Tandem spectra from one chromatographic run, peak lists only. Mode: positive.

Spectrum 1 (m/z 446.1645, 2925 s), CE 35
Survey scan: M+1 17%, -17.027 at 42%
strong (>30%): 181.120 205.033 247.151 289.116 393.046 437.276
medium (5-30%): 152.963 173.039 188.952 223.033 231.112 248.044 265.947 271.105 308.174 371.867 372.737 375.022 380.934 428.344 429.049 436.346

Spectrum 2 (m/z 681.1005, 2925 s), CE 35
strong (>30%): 301.097 549.204
medium (5-30%): 286.178 463.122 595.200

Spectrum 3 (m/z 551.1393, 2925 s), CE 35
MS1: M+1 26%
strong (>30%): 302.203 303.125 533.046
medium (5-30%): 301.156 345.180 369.254 411.146 464.217 515.242
weak (<5%): 327.183

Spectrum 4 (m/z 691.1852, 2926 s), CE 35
strong (>30%): 271.181 433.236
medium (5-30%): 529.259

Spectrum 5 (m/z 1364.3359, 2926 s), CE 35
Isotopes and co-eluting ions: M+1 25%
strong (>30%): 1015.099 1303.101 1345.555
medium (5-30%): 1004.200 1184.545 1297.775

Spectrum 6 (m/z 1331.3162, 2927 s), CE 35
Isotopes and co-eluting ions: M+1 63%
strong (>30%): 1104.124 1269.754 1312.764
medium (5-30%): 1017.451 1018.380 1169.138 1304.766

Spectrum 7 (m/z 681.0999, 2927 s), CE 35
strong (>30%): 301.130 549.173
medium (5-30%): 286.077 463.222 595.085
weak (<5%): 505.165

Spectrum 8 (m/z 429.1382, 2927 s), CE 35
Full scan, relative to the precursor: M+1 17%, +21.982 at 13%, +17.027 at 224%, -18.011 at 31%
strong (>30%): 205.124 247.233 308.186 342.392 354.716 355.881 363.791 390.875 393.030 411.128 419.462 420.511
medium (5-30%): 289.200 290.942 307.163 312.931 341.024 364.743 385.336 391.920 410.091 414.075

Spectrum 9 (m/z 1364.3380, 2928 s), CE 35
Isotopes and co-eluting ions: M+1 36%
strong (>30%): 786.232 845.404 1200.521 1216.036 1320.739
medium (5-30%): 791.412 930.892 1097.554

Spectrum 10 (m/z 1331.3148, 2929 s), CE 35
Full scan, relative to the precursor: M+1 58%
strong (>30%): 898.613 988.368 1119.429 1244.234 1244.835 1304.577 1313.122
medium (5-30%): 1313.824

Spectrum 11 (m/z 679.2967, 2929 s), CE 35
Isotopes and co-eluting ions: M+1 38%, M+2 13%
strong (>30%): 629.186 647.458 661.789
medium (5-30%): 289.018 299.342 490.282 500.234 508.574 516.676 517.556 524.260 535.007 593.244 603.204 603.805 619.373 643.447
weak (<5%): 304.847 383.302 464.375 490.965 635.795

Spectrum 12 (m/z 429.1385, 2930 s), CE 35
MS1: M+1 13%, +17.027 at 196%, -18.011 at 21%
strong (>30%): 355.841 363.819 411.155
medium (5-30%): 179.028 247.114 289.359 290.745 308.070 341.135 342.425 346.692 354.960 364.785 367.232 385.285 388.133 391.127 393.057 405.964 410.396 419.494 420.345

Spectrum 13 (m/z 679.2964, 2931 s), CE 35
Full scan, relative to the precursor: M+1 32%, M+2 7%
strong (>30%): 522.247 647.365
medium (5-30%): 401.150 433.210 435.802 446.474 464.519 476.304 489.848 490.491 517.280 575.492 611.483 619.281 643.289 661.496
weak (<5%): 211.906 422.272 549.436 629.236 633.182 651.524

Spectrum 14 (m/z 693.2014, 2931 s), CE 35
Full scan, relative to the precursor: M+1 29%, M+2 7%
strong (>30%): 271.096 433.103
medium (5-30%): 531.323
weak (<5%): 434.022

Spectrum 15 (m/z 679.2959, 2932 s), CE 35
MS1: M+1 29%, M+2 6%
strong (>30%): 522.296 647.351
medium (5-30%): 464.309 490.249 526.310 611.314 629.446 643.263 661.356
weak (<5%): 433.261 508.236

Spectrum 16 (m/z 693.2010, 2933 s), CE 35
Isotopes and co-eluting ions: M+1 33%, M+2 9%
strong (>30%): 271.176 433.120
medium (5-30%): 531.299

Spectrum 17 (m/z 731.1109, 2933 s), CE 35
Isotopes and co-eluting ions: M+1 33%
strong (>30%): 461.213 712.478 713.409
medium (5-30%): 369.337 427.941 574.137 581.551 585.205 594.303 644.269 645.221 651.488 683.375 695.212 699.218

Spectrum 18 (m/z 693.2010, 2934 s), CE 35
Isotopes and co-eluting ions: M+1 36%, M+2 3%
strong (>30%): 271.154 433.111
medium (5-30%): 531.250

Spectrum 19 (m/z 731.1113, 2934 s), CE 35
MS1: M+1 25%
strong (>30%): 341.220 554.709 570.975 583.787 665.076 671.338 712.284 713.234 718.887
medium (5-30%): 222.039 271.273 329.169 431.075 460.906 488.598 525.534 536.425 611.068 618.635 625.064 657.409 717.077

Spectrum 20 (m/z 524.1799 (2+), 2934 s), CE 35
strong (>30%): 450.786 459.784
medium (5-30%): 308.163 386.321 395.262 408.111 441.795 486.736 515.271 740.277 748.313
weak (<5%): 413.322 422.229 593.219

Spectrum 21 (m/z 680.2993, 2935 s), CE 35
strong (>30%): 647.352
medium (5-30%): 464.242 490.278 508.157 522.251 629.352 643.311
weak (<5%): 661.309

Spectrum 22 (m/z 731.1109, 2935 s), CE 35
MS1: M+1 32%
strong (>30%): 461.348 714.500
medium (5-30%): 258.127 268.823 299.224 306.302 337.343 464.251 507.153 513.196 567.352 575.329 602.550 611.439 657.977 671.618 712.768 713.429
weak (<5%): 595.218 659.102

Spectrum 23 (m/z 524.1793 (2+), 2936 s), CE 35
strong (>30%): 450.786 459.769 486.821
medium (5-30%): 308.193 386.392 395.244 408.221 413.232 422.301 441.702 451.460 460.372 515.445 740.289 748.297

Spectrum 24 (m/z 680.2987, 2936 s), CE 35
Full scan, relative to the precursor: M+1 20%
strong (>30%): 522.235 647.344
medium (5-30%): 464.371 490.297 508.159 629.321 643.292 648.315
weak (<5%): 401.310 603.350 611.347

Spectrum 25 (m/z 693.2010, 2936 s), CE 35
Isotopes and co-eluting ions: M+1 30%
strong (>30%): 271.100 272.142 433.109 434.237
medium (5-30%): 531.308 532.392

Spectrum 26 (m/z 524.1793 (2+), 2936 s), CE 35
strong (>30%): 450.744 459.855
medium (5-30%): 308.184 386.415 395.412 408.381 441.710 451.451 486.966 515.361 740.268

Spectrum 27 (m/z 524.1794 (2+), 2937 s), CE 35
strong (>30%): 450.820 459.771
medium (5-30%): 308.143 386.199 395.277 408.308 413.275 441.917 486.808 515.396 740.290 748.195
weak (<5%): 422.211 593.203

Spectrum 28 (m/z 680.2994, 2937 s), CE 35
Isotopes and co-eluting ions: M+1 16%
strong (>30%): 647.342
medium (5-30%): 464.318 490.288 508.146 522.245 629.298 643.335 648.389
weak (<5%): 401.317 611.322

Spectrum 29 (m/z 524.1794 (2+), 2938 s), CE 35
strong (>30%): 450.732 459.903
medium (5-30%): 308.192 408.390 441.988 451.376 486.962 515.249 740.299
weak (<5%): 395.249 515.884

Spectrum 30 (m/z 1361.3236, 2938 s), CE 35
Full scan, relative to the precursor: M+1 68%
strong (>30%): 1048.707 1297.010 1298.676 1333.962 1342.304
medium (5-30%): 1300.867 1318.144

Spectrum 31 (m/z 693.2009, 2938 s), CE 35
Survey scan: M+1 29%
strong (>30%): 271.056 272.142 433.109
medium (5-30%): 434.135 531.305 532.370

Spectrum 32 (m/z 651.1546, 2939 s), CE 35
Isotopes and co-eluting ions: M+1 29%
strong (>30%): 271.112 519.182
medium (5-30%): 433.248
weak (<5%): 565.253

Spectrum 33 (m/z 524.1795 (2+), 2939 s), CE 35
strong (>30%): 450.993 459.898
medium (5-30%): 308.200 408.235 486.904 515.588 740.287
weak (<5%): 441.684 748.206

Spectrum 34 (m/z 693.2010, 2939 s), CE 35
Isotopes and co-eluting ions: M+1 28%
strong (>30%): 271.087 433.092 434.167
medium (5-30%): 272.046 531.233 532.263
weak (<5%): 675.321

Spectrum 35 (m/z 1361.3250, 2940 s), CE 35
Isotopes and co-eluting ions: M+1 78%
strong (>30%): 653.221 1317.667 1331.523 1344.043

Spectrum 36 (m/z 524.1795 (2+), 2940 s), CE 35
strong (>30%): 451.000 459.953
medium (5-30%): 308.116 408.411 451.902 460.803 486.835 487.448 515.521 740.314
weak (<5%): 395.361 441.967

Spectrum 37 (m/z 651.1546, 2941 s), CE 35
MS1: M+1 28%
strong (>30%): 271.083 519.154
medium (5-30%): 433.113 565.152

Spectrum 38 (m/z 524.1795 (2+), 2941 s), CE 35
strong (>30%): 451.002 459.711 460.413
medium (5-30%): 308.198 386.453 395.449 408.420 441.962 451.797 486.981 515.572 593.279 740.249 741.281 742.298 748.195
weak (<5%): 179.080 422.958

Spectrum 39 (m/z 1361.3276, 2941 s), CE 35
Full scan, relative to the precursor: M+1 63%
strong (>30%): 1112.453 1142.594
medium (5-30%): 691.958 1154.672 1213.514 1342.812

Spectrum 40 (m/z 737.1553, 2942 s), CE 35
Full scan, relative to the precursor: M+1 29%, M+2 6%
strong (>30%): 271.179 519.214
medium (5-30%): 433.051 489.170 651.190
weak (<5%): 719.410

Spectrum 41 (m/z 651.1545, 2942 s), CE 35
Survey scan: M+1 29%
strong (>30%): 271.072 519.173
weak (<5%): 433.187 565.097

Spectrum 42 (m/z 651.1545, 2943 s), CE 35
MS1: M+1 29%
strong (>30%): 271.130 519.187
medium (5-30%): 272.101 433.133 520.183 565.173

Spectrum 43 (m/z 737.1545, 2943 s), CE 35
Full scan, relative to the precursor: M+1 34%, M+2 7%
strong (>30%): 271.143 519.267
medium (5-30%): 489.168 651.259
weak (<5%): 433.190 719.283

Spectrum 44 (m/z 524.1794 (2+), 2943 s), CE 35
strong (>30%): 450.956 459.913
medium (5-30%): 308.167 408.247 442.022 451.789 460.839 486.759 487.477 515.609 740.349
weak (<5%): 422.632

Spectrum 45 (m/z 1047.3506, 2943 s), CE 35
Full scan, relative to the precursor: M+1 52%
strong (>30%): 593.364 771.379 900.341 918.494 1029.570
medium (5-30%): 789.352 825.312 843.584 917.860
weak (<5%): 753.506

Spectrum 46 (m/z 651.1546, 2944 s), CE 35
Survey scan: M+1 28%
strong (>30%): 271.140 519.187
medium (5-30%): 272.072 520.204 565.172
weak (<5%): 433.178

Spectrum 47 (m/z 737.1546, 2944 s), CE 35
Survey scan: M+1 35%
strong (>30%): 271.121 519.196
medium (5-30%): 489.143 651.177
weak (<5%): 272.127 520.223

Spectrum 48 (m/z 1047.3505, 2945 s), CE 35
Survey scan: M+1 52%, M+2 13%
strong (>30%): 593.361 771.342 900.334 918.378 1029.457
medium (5-30%): 789.413
weak (<5%): 825.411 843.276

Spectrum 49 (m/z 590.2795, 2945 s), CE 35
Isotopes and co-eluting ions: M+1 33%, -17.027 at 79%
strong (>30%): 235.028 339.036 572.736
medium (5-30%): 217.116 320.776 338.325 393.152 396.443 397.219 411.036 459.932 525.328 563.329 571.392
weak (<5%): 302.812 554.822

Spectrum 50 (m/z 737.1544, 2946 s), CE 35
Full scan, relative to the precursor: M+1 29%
strong (>30%): 271.118 519.191
medium (5-30%): 272.179 489.247 520.240 651.172

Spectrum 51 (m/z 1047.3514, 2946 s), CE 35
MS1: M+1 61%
strong (>30%): 593.255 771.343 900.368 918.316
medium (5-30%): 789.305 825.467 882.344 1028.995 1029.616
weak (<5%): 575.267 972.487

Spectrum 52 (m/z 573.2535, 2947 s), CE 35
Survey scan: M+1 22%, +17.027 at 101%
strong (>30%): 302.754 335.317 424.908 426.199 521.979 526.549 536.314 537.511 554.329 555.215 563.985
medium (5-30%): 406.846 408.375 443.153 444.145 487.209 507.791 512.209 514.412 525.176 529.236 557.868

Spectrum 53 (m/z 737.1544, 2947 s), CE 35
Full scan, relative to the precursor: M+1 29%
strong (>30%): 271.146 272.120 520.190
medium (5-30%): 273.197 490.219 519.172 521.252 652.194 720.198
weak (<5%): 434.155 489.205 651.276 694.156

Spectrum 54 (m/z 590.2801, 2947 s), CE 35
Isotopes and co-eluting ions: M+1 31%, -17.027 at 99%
strong (>30%): 234.983 320.971 339.025 572.784
medium (5-30%): 217.124 320.315 393.311 395.751 396.702 411.144 460.263 461.241 571.548 580.838
weak (<5%): 468.408 524.024 525.028

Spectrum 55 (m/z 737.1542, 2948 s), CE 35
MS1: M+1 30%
strong (>30%): 271.132 519.179
medium (5-30%): 272.133 489.183 520.186 651.180
weak (<5%): 433.121

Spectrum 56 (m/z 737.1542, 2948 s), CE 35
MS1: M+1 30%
strong (>30%): 271.133 272.112 520.213
medium (5-30%): 273.105 490.231 519.160 521.267 652.182
weak (<5%): 434.218 653.208 720.335

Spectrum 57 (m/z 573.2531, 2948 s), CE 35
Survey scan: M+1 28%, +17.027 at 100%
strong (>30%): 537.493 554.517 555.338
medium (5-30%): 313.256 320.986 339.160 347.865 411.227 438.662 463.714 487.190 506.789 509.560 519.112 525.741 527.075 529.255 532.977 543.410 544.306 549.548 564.476

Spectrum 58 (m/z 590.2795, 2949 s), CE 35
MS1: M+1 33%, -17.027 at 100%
strong (>30%): 234.993 321.021 339.082 572.748
medium (5-30%): 217.089 320.275 393.292 396.398 397.074 410.865 443.172 514.024 524.102 525.192 554.739 559.048 571.626 581.093
weak (<5%): 441.256 442.286 545.270 569.106

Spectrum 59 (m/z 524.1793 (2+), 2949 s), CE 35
strong (>30%): 451.860 460.508
medium (5-30%): 442.583 451.148 461.352 487.619 516.091 741.261 742.397
weak (<5%): 308.254 408.506

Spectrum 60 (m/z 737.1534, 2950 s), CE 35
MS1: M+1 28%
strong (>30%): 271.129 272.131 520.219
medium (5-30%): 273.155 490.242 519.242 521.199 652.275 720.177
weak (<5%): 434.237

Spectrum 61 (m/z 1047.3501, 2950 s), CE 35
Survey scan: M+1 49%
strong (>30%): 593.272 771.290 900.359 918.353 1029.413
medium (5-30%): 789.219 901.426

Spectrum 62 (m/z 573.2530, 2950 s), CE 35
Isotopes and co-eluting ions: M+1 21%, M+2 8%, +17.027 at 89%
strong (>30%): 554.241 555.287
medium (5-30%): 230.963 249.257 292.748 348.798 357.221 386.251 419.386 424.836 439.130 451.518 464.472 467.464 487.042 498.442 499.731 508.373 514.306 532.179 536.287 564.351

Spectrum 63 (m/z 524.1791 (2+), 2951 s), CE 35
strong (>30%): 451.193 451.881 460.194 460.890 487.490
medium (5-30%): 308.210 408.995 422.949 443.033 516.003 741.333 742.265
weak (<5%): 395.878 442.203 488.317 740.390

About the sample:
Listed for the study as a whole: Petroselinum crispum, blank sample
Acquired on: LTQ-FT (Thermo Fisher Scientific)
Run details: treatment: cultivation shelf grown; organism: Petroselinum crispum; tissue: root; cultivar: Paramount
Data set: LC-MS analysis of parsley
